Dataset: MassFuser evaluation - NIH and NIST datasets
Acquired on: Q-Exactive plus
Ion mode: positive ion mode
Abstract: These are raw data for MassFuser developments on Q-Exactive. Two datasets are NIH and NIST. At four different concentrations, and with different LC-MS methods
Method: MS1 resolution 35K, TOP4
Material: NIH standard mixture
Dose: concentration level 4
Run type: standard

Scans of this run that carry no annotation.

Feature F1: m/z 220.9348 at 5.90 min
major (> 10 %): m/z 90.9767, 174.9846, 198.0015

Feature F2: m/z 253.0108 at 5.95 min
major (> 10 %): m/z 58.9609, 90.9764, 99.9871, 115.9640, 117.9974, 136.0081, 154.0189, 211.9842, 229.9940
minor (≤ 10 %): m/z 50.0508, 57.0698, 133.9754, 137.0044, 188.9691

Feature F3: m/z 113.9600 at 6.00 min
major (> 10 %): m/z 55.9349, 71.0294, 72.9374, 80.0346, 90.9478, 91.0009, 96.0808
minor (≤ 10 %): m/z 62.0243, 79.0545, 90.0007, 99.0065, 113.9638

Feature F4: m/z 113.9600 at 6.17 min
major (> 10 %): m/z 55.9348, 71.0294, 72.9375, 80.0346, 90.9478, 91.0009, 96.0808
minor (≤ 10 %): m/z 79.0544, 90.0008, 99.0063, 108.9583, 113.9638

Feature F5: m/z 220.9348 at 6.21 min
major (> 10 %): m/z 90.9768, 174.9854, 198.0010

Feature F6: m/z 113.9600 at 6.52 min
major (> 10 %): m/z 55.9349, 71.0294, 72.9375, 80.0346, 90.9478, 91.0011, 96.0809
minor (≤ 10 %): m/z 62.0242, 90.0009, 113.9637

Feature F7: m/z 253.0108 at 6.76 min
major (> 10 %): m/z 58.9610, 90.9766, 99.9870, 115.9644, 117.9977, 136.0084, 154.0186, 211.9846, 229.9941
minor (≤ 10 %): m/z 77.9798, 155.0482, 188.9681, 206.9794

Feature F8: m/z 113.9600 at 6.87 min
major (> 10 %): m/z 55.9349, 71.0294, 72.9375, 80.0346, 90.9478, 91.0010, 96.0808
minor (≤ 10 %): m/z 90.0009, 100.0059, 100.0243, 113.9637

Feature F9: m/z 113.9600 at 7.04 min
major (> 10 %): m/z 55.9349, 71.0294, 72.9374, 80.0345, 90.0007, 90.9477, 91.0010, 96.0808
minor (≤ 10 %): m/z 62.0243, 71.9296, 99.0062, 113.9635

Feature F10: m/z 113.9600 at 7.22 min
major (> 10 %): m/z 55.9349, 71.0294, 72.9374, 80.0346, 90.0009, 90.9478, 91.0010, 96.0810
minor (≤ 10 %): m/z 62.0241, 70.0655, 71.9296, 79.0545, 100.0244, 113.9637

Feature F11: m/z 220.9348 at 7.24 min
major (> 10 %): m/z 90.9767, 174.9848, 198.0010

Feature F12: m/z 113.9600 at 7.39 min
major (> 10 %): m/z 55.9349, 71.0294, 72.9374, 80.0345, 90.0009, 90.9478, 91.0010, 96.0808
minor (≤ 10 %): m/z 62.0243, 70.0656, 99.0061, 108.9585, 113.9638

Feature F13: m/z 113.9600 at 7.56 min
major (> 10 %): m/z 55.9349, 71.0294, 72.9374, 80.0345, 90.0008, 90.9478, 91.0009, 96.0807
minor (≤ 10 %): m/z 62.0243, 70.0655, 71.9296, 99.0062, 113.9639

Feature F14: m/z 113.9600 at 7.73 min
major (> 10 %): m/z 71.0295, 72.9375, 80.0346, 90.9479, 91.0011, 96.0809
minor (≤ 10 %): m/z 55.9350, 62.0243, 70.0656, 79.0545, 90.0006, 99.0062, 100.0059

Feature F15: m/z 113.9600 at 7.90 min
major (> 10 %): m/z 71.0294, 72.9375, 80.0346, 90.0007, 90.9477, 91.0010, 96.0809
minor (≤ 10 %): m/z 55.9349, 62.0243, 70.0655, 71.9296, 99.0062, 113.9638

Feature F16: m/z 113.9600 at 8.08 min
major (> 10 %): m/z 55.9349, 71.0294, 72.9375, 80.0346, 90.9478, 91.0009, 96.0808
minor (≤ 10 %): m/z 62.0243, 71.9296, 90.0010, 99.0062, 100.0060, 113.9638

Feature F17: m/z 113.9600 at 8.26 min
major (> 10 %): m/z 55.9350, 71.0295, 72.9375, 80.0346, 90.0009, 90.9478, 91.0010, 96.0808
minor (≤ 10 %): m/z 62.0244, 71.9297, 91.9999, 99.0061, 100.0062, 100.0245

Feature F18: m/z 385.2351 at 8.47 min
major (> 10 %): m/z 59.0497, 385.2352
minor (≤ 10 %): m/z 50.0299, 54.0115, 163.1388, 175.1346, 183.8137, 196.9674, 232.9281, 250.9405, 305.9435

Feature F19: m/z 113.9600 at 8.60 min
major (> 10 %): m/z 71.0294, 72.9374, 80.0346, 90.9478, 91.0010, 96.0809
minor (≤ 10 %): m/z 55.9349, 62.0244, 79.0546, 90.0008, 99.0060, 100.0060

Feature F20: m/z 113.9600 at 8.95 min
major (> 10 %): m/z 71.0294, 72.9374, 80.0346, 90.0008, 90.9477, 91.0009, 96.0808
minor (≤ 10 %): m/z 55.9349, 70.0654, 71.9297, 99.0061, 100.0059, 113.9640

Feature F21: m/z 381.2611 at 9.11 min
major (> 10 %): m/z 59.0496, 171.0627, 381.2611
minor (≤ 10 %): m/z 67.9696, 112.0461, 115.9113, 356.3347

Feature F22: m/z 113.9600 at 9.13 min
major (> 10 %): m/z 71.0294, 72.9374, 80.0346, 90.0008, 91.0010, 96.0808
minor (≤ 10 %): m/z 55.9349, 62.0242, 71.9296, 79.0544, 90.9478, 99.0062, 100.0058, 100.0244

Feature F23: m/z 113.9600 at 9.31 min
major (> 10 %): m/z 71.0294, 72.9373, 80.0346, 90.0007, 91.0010, 96.0808
minor (≤ 10 %): m/z 55.9349, 62.0242, 90.9477, 99.0059, 100.0058

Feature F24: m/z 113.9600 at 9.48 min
major (> 10 %): m/z 71.0294, 72.9375, 80.0346, 90.0008, 90.9477, 91.0008, 96.0809
minor (≤ 10 %): m/z 55.9349, 71.9296, 99.0060, 100.0059, 100.0244

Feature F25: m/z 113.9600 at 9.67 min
major (> 10 %): m/z 55.9349, 71.0294, 72.9374, 80.0346, 90.0007, 90.9478, 91.0010, 96.0809
minor (≤ 10 %): m/z 62.0241, 70.0654, 71.9296, 91.9996, 99.0060, 100.0060

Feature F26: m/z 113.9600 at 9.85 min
major (> 10 %): m/z 71.0294, 72.9374, 80.0346, 90.0008, 91.0009
minor (≤ 10 %): m/z 55.9349, 62.0242, 71.9296, 79.0546, 90.9477, 96.0809, 99.0063, 100.0061

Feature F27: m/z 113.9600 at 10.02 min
major (> 10 %): m/z 71.0295, 72.9375, 80.0347, 90.0009, 91.0009
minor (≤ 10 %): m/z 55.9349, 62.0244, 90.9478, 96.0810, 99.0063

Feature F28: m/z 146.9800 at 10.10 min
major (> 10 %): m/z 64.9278, 84.9601, 123.9646, 124.0152
minor (≤ 10 %): m/z 88.9529, 97.0078, 105.9541, 122.0197, 142.0255

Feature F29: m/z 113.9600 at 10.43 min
major (> 10 %): m/z 71.0294, 72.9374, 80.0345, 90.0008, 91.0010
minor (≤ 10 %): m/z 55.9349, 62.0242, 71.9297, 90.9478, 96.0809, 99.0061, 100.0061

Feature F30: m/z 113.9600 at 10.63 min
major (> 10 %): m/z 71.0294, 72.9375, 80.0345, 90.0007, 91.0010
minor (≤ 10 %): m/z 55.9350, 62.0242, 71.9295, 90.9477, 96.0808, 99.0061, 100.0059

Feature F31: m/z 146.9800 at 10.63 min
major (> 10 %): m/z 64.9277, 84.9599, 123.9644, 124.0149
minor (≤ 10 %): m/z 83.0130, 105.9542, 118.9674, 122.0192, 142.0254, 146.9812

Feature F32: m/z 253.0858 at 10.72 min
major (> 10 %): m/z 136.0082, 253.0859
minor (≤ 10 %): m/z 90.9767, 99.9869, 115.9642, 117.9976, 133.9749, 137.1796, 153.0670, 154.0193, 210.0680, 211.9838, 225.0905, 229.9954, 238.0623

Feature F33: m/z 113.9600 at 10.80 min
major (> 10 %): m/z 71.0294, 72.9375, 80.0346, 90.0007, 91.0010
minor (≤ 10 %): m/z 55.9350, 62.0242, 71.9297, 90.9478, 96.0809, 99.0060, 100.0058, 100.0246

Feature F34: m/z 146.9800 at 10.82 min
major (> 10 %): m/z 64.9276, 84.9598, 123.9645, 124.0150
minor (≤ 10 %): m/z 88.9527, 105.9540, 118.9675, 122.0192, 142.0255, 146.9811

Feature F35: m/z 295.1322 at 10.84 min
major (> 10 %): m/z 90.9767, 121.0647, 133.0649, 158.9642, 159.0807, 161.0598, 187.0754, 254.9494, 295.1310
minor (≤ 10 %): m/z 54.0312, 64.0797, 89.0461, 115.9647, 135.0440, 144.0565, 226.9541, 284.0664

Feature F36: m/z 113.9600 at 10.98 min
major (> 10 %): m/z 71.0294, 72.9374, 80.0346, 90.0008, 91.0008
minor (≤ 10 %): m/z 55.9349, 62.0242, 71.9296, 90.9476, 96.0808, 99.0060, 100.0059, 100.0243

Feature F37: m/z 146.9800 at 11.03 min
major (> 10 %): m/z 64.9277, 84.9599, 123.9645, 124.0149
minor (≤ 10 %): m/z 97.0078, 105.9536, 122.0193, 142.0256, 146.9810

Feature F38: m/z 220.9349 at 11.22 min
major (> 10 %): m/z 57.0704, 90.9767, 174.9851
minor (≤ 10 %): m/z 176.9721

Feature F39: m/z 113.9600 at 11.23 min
major (> 10 %): m/z 71.0294, 72.9374, 80.0347, 90.0007, 90.9477, 91.0009, 99.0062
minor (≤ 10 %): m/z 55.9349, 71.9296, 96.0809, 100.0057

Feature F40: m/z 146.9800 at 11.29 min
major (> 10 %): m/z 64.9276, 84.9599, 105.9539, 123.9644, 124.0150
minor (≤ 10 %): m/z 88.9527, 122.0193, 142.0258

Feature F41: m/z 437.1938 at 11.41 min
major (> 10 %): m/z 163.0391, 269.0800, 299.0913, 377.1358, 437.1971
minor (≤ 10 %): m/z 101.8801, 128.1480, 181.0516

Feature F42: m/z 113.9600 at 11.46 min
major (> 10 %): m/z 71.0294, 72.9374, 80.0346, 90.0009, 91.0010, 99.0060
minor (≤ 10 %): m/z 55.9349, 62.0241, 71.9297, 90.9476, 96.0809, 100.0060, 100.0245

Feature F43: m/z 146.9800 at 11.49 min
major (> 10 %): m/z 64.9277, 84.9598, 105.9538, 123.9645, 124.0151
minor (≤ 10 %): m/z 88.9527, 118.9676, 122.0191, 142.0261

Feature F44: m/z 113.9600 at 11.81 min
major (> 10 %): m/z 71.0294, 72.9375, 80.0346, 90.0008, 91.0009, 99.0060
minor (≤ 10 %): m/z 55.9349, 71.9296, 90.9479, 96.0807, 100.0061, 100.0244

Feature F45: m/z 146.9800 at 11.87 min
major (> 10 %): m/z 64.9277, 123.9645, 124.0150
minor (≤ 10 %): m/z 84.9597, 105.9539, 118.9674, 146.9802

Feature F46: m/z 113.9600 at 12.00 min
major (> 10 %): m/z 71.0294, 72.9374, 80.0345, 90.0007, 91.0009, 99.0060
minor (≤ 10 %): m/z 55.9349, 62.0241, 71.9295, 90.9478, 96.0807, 100.0060

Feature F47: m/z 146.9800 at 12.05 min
major (> 10 %): m/z 64.9277, 123.9645, 124.0150
minor (≤ 10 %): m/z 84.9600, 105.9539, 146.9807

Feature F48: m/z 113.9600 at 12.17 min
major (> 10 %): m/z 71.0294, 72.9375, 80.0346, 90.0007, 91.0009, 99.0061
minor (≤ 10 %): m/z 55.9348, 62.0243, 71.9297, 90.9478, 100.0060

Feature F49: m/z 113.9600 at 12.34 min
major (> 10 %): m/z 71.0294, 72.9374, 80.0346, 90.0008, 91.0009, 99.0060
minor (≤ 10 %): m/z 55.9349, 71.9296, 90.9477, 100.0059

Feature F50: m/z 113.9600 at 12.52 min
major (> 10 %): m/z 71.0294, 72.9374, 80.0346, 90.0008, 91.0010
minor (≤ 10 %): m/z 62.0241, 90.9478, 99.0060, 100.0060

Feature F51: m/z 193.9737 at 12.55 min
major (> 10 %): m/z 58.0656, 135.0441
minor (≤ 10 %): m/z 107.0490

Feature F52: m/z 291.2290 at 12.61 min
major (> 10 %): m/z 91.9269, 227.9382, 291.2296
minor (≤ 10 %): m/z 139.1588, 222.8326

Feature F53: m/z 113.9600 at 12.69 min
major (> 10 %): m/z 71.0294, 72.9374, 80.0345, 90.0008, 90.9478, 91.0009
minor (≤ 10 %): m/z 55.9349, 62.0242, 71.9296, 99.0061, 100.0059, 100.0245

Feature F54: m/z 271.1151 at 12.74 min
major (> 10 %): m/z 271.1148
minor (≤ 10 %): m/z 137.8448, 163.1513, 184.9561, 250.9321

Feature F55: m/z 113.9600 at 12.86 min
major (> 10 %): m/z 71.0294, 72.9374, 80.0346, 90.0008, 91.0009, 99.0061
minor (≤ 10 %): m/z 55.9350, 71.9296, 90.9478, 100.0058

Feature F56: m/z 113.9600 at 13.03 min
major (> 10 %): m/z 71.0295, 72.9375, 80.0346, 90.0008, 90.9478, 91.0009, 99.0061
minor (≤ 10 %): m/z 55.9349, 71.9296, 100.0060

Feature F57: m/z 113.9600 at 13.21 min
major (> 10 %): m/z 71.0294, 72.9374, 80.0346, 90.0008, 90.9477, 91.0009, 99.0061
minor (≤ 10 %): m/z 55.9348, 62.0241, 71.9296, 100.0059, 100.0245

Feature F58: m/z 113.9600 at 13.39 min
major (> 10 %): m/z 71.0295, 72.9375, 80.0346, 90.0008, 91.0009, 99.0061
minor (≤ 10 %): m/z 62.0242, 71.9296, 90.9478, 100.0061, 100.0244

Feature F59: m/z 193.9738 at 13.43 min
major (> 10 %): m/z 58.0656, 135.0442
minor (≤ 10 %): m/z 148.9772

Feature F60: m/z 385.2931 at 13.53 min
major (> 10 %): m/z 184.0733, 264.2684, 385.2936
minor (≤ 10 %): m/z 59.0496, 173.8337, 180.8356, 212.1289, 232.9299

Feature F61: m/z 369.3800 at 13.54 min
major (> 10 %): m/z 324.3259, 325.3308, 369.3854
minor (≤ 10 %): m/z 102.8658, 124.0872, 185.8560

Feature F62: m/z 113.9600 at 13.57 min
major (> 10 %): m/z 71.0295, 72.9375, 80.0347, 90.0009, 91.0009, 99.0062
minor (≤ 10 %): m/z 55.9349, 71.9296, 90.9480, 100.0061

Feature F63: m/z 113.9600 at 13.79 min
major (> 10 %): m/z 71.0295, 72.9375, 80.0346, 90.0009, 91.0010, 99.0062, 100.0059
minor (≤ 10 %): m/z 62.0242, 71.9297, 90.9478, 113.9639

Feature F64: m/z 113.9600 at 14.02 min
major (> 10 %): m/z 71.0295, 72.9374, 80.0346, 90.0008, 91.0009, 99.0061
minor (≤ 10 %): m/z 55.9350, 62.0242, 71.9296, 90.9479, 100.0059, 100.0245

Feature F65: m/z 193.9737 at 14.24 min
major (> 10 %): m/z 58.0656, 135.0441
minor (≤ 10 %): m/z 107.0490

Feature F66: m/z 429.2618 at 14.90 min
major (> 10 %): m/z 184.0735, 429.2617
minor (≤ 10 %): m/z 65.8839, 169.1197, 189.0159, 214.9904, 281.1022, 320.9654, 367.0522

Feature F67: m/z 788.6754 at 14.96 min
major (> 10 %): m/z 86.0966, 184.0736, 185.0770

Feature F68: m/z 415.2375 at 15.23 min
major (> 10 %): m/z 119.0857, 295.1937, 313.2045, 331.2138
minor (≤ 10 %): m/z 369.2312

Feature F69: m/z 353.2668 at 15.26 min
major (> 10 %): m/z 80.9482, 230.1401, 353.2667
minor (≤ 10 %): m/z 102.8792, 258.8943, 260.7205

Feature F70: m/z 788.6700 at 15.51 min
major (> 10 %): m/z 86.0966, 184.0735, 185.0772
minor (≤ 10 %): m/z 125.0000

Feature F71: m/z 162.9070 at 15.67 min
major (> 10 %): m/z 55.9350, 80.9454, 84.9597, 102.9710, 105.0337, 113.9641, 116.9664, 121.0165, 121.0756, 127.0482, 139.9821, 140.0305, 142.8696
minor (≤ 10 %): m/z 75.8917

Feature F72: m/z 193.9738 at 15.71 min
major (> 10 %): m/z 58.0656, 135.0441
minor (≤ 10 %): m/z 107.0491

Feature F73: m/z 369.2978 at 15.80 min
major (> 10 %): m/z 324.3268, 369.3004
minor (≤ 10 %): m/z 90.9768, 124.0870, 174.9011, 209.1301, 235.8280, 267.1343, 294.8719

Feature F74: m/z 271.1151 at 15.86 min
major (> 10 %): m/z 57.0705, 271.1151
minor (≤ 10 %): m/z 71.0860, 88.1113, 158.1547
